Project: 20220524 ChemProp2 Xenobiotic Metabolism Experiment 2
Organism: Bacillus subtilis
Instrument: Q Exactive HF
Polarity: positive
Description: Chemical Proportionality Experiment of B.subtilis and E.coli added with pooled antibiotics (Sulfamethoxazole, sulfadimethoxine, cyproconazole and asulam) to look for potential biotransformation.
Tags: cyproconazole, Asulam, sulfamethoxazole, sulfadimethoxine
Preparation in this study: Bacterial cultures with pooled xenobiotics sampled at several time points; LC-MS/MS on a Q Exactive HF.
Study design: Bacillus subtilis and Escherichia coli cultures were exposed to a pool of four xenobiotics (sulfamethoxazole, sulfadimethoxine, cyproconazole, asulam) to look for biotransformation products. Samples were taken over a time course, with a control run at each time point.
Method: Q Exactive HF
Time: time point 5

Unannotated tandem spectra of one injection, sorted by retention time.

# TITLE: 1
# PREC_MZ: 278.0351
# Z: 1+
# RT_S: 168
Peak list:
278.038 | 10000
218.428 | 178
217.982 | 1810
161.559 | 186
102.410 | 162
101.497 | 163
85.660 | 154
64.480 | 167

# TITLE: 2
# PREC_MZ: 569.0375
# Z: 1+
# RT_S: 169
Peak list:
569.034 | 1910
493.985 | 1509
473.005 | 641
352.008 | 6572
333.996 | 731
224.829 | 1152
160.086 | 654
156.011 | 1553
147.908 | 552
140.016 | 10000
111.026 | 544
108.044 | 1311
93.947 | 614
58.918 | 538

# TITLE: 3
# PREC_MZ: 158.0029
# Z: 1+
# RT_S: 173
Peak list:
148.019 | 373
130.065 | 104
130.008 | 131
125.003 | 10000
120.024 | 133
113.060 | 387
106.992 | 1973
97.008 | 3467
95.049 | 128
78.998 | 938
72.081 | 478

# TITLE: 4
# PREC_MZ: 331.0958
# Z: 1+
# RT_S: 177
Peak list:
321.112 | 6177
303.101 | 10000
300.081 | 550
285.094 | 890
260.047 | 616
245.099 | 620
225.971 | 712
224.831 | 1448
121.064 | 598
89.904 | 499
84.960 | 1409
63.036 | 546
51.957 | 559

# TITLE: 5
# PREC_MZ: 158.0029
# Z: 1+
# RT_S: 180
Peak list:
148.018 | 314
130.065 | 102
130.008 | 107
125.003 | 10000
120.024 | 111
113.060 | 426
106.992 | 2230
97.008 | 3872
78.998 | 834
72.081 | 471

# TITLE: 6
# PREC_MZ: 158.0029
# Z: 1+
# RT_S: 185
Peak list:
148.018 | 302
130.065 | 122
125.003 | 10000
113.060 | 350
106.992 | 2179
97.008 | 3804
78.998 | 905
72.081 | 429

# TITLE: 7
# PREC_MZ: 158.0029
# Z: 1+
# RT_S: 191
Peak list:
148.019 | 411
125.003 | 10000
113.060 | 387
106.992 | 2472
97.008 | 3655
78.998 | 889
72.081 | 446

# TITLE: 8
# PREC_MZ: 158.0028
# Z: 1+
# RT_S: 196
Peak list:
148.018 | 310
125.003 | 10000
120.024 | 121
113.060 | 352
106.992 | 2124
97.008 | 3635
78.998 | 837
72.081 | 422

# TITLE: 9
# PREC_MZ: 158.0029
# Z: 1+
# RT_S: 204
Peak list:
148.019 | 426
130.008 | 116
125.003 | 10000
113.060 | 409
106.992 | 2256
97.008 | 3596
78.998 | 930
72.081 | 438

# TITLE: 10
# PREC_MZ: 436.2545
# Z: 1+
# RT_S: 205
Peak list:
340.004 | 387
273.102 | 398
74.097 | 10000
57.070 | 988

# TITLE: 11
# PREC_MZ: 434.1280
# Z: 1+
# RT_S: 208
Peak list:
434.128 | 5278
305.115 | 5698
305.084 | 103
304.108 | 1063
288.112 | 282
276.113 | 298
273.126 | 10000
273.100 | 180
272.118 | 1743
271.111 | 164
257.094 | 174
222.011 | 175

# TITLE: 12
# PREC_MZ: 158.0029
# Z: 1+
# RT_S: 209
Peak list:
148.018 | 391
130.008 | 116
125.003 | 10000
113.060 | 384
106.992 | 2306
97.008 | 3652
78.998 | 927
72.081 | 445

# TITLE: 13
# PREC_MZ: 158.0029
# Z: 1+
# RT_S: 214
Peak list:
148.019 | 409
125.003 | 10000
113.060 | 320
106.992 | 2211
97.008 | 3433
78.998 | 840
72.081 | 392

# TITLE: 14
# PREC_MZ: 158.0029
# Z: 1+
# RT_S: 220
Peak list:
148.019 | 296
125.003 | 10000
120.024 | 146
113.060 | 382
106.992 | 2303
97.008 | 3628
78.998 | 827
72.081 | 423

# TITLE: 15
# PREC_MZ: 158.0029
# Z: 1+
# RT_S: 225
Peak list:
148.018 | 417
130.008 | 106
125.003 | 10000
120.024 | 110
113.060 | 462
106.992 | 2109
97.008 | 3503
95.050 | 101
78.998 | 834
72.081 | 468

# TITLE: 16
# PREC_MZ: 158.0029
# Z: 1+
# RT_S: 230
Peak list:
148.019 | 396
125.003 | 10000
120.024 | 180
113.060 | 425
106.992 | 2018
97.008 | 3628
78.997 | 923
72.081 | 480

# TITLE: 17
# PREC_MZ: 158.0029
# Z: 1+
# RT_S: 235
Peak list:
148.018 | 388
130.008 | 113
125.003 | 10000
120.024 | 155
113.060 | 457
106.992 | 2109
97.008 | 3735
78.997 | 805
72.081 | 484

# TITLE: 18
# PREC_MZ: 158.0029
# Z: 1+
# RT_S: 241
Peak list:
148.018 | 485
125.003 | 10000
120.024 | 126
113.060 | 451
106.992 | 2306
102.092 | 115
97.008 | 3743
78.998 | 839
72.081 | 544

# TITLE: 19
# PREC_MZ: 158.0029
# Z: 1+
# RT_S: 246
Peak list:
148.018 | 438
125.003 | 10000
113.060 | 425
106.992 | 2281
97.008 | 3579
95.050 | 144
78.997 | 840
72.081 | 475
57.071 | 109

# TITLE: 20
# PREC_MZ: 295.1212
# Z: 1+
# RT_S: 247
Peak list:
295.120 | 2085
141.995 | 244
140.991 | 490
128.016 | 7041
127.012 | 10000
126.019 | 193
125.016 | 107
71.044 | 1193
71.038 | 556
70.074 | 166
70.041 | 7539
69.070 | 380

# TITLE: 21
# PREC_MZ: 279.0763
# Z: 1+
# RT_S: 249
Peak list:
279.074 | 5718
251.081 | 10000
251.051 | 384
233.071 | 4685
215.229 | 231
205.076 | 3960
133.064 | 367
80.948 | 313

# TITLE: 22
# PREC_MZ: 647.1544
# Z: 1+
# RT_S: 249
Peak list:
647.154 | 10000
425.074 | 1573
423.073 | 670
374.052 | 5845
372.052 | 2418
224.841 | 460
151.970 | 1160
149.972 | 1461
125.016 | 331
50.035 | 344

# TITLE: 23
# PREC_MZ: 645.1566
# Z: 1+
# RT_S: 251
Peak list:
645.156 | 10000
587.903 | 567
433.037 | 540
423.074 | 1991
381.958 | 529
372.053 | 7246
233.081 | 554
224.837 | 972
224.816 | 933
200.994 | 556
149.972 | 2096
123.963 | 532
111.103 | 723

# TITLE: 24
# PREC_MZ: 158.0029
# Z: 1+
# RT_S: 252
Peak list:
148.018 | 402
130.008 | 107
125.003 | 10000
116.071 | 104
113.060 | 480
112.076 | 119
106.992 | 2094
102.091 | 105
97.008 | 3633
78.998 | 677
72.081 | 540

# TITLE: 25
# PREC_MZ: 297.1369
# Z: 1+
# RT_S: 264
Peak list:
297.135 | 1215
283.029 | 553
224.831 | 1266
168.930 | 493
168.047 | 559
156.046 | 534
138.137 | 443
128.016 | 5024
127.012 | 6714
109.849 | 491
74.068 | 443
71.044 | 1528
70.041 | 10000

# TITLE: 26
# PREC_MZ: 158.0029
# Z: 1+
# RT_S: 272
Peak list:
148.018 | 378
130.008 | 112
125.003 | 10000
120.024 | 103
116.070 | 108
113.060 | 497
106.992 | 2363
102.092 | 441
97.008 | 3921
78.998 | 778
72.081 | 520
57.071 | 141

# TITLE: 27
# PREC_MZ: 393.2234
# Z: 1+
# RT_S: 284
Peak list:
393.224 | 10000
219.083 | 4050
207.857 | 614
136.076 | 1715
107.116 | 474
87.891 | 637
78.089 | 454

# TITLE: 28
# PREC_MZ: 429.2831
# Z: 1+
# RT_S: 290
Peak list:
429.281 | 10000
387.235 | 1848
235.169 | 498
224.825 | 1083
118.970 | 520

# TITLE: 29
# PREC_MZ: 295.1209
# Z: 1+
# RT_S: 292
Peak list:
295.121 | 1139
128.016 | 1111
127.012 | 1501
71.044 | 1508
71.038 | 760
70.041 | 10000

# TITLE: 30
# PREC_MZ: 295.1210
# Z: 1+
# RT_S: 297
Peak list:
295.121 | 1010
219.802 | 346
140.991 | 104
128.016 | 1294
127.012 | 1489
71.044 | 1548
71.037 | 670
70.041 | 10000
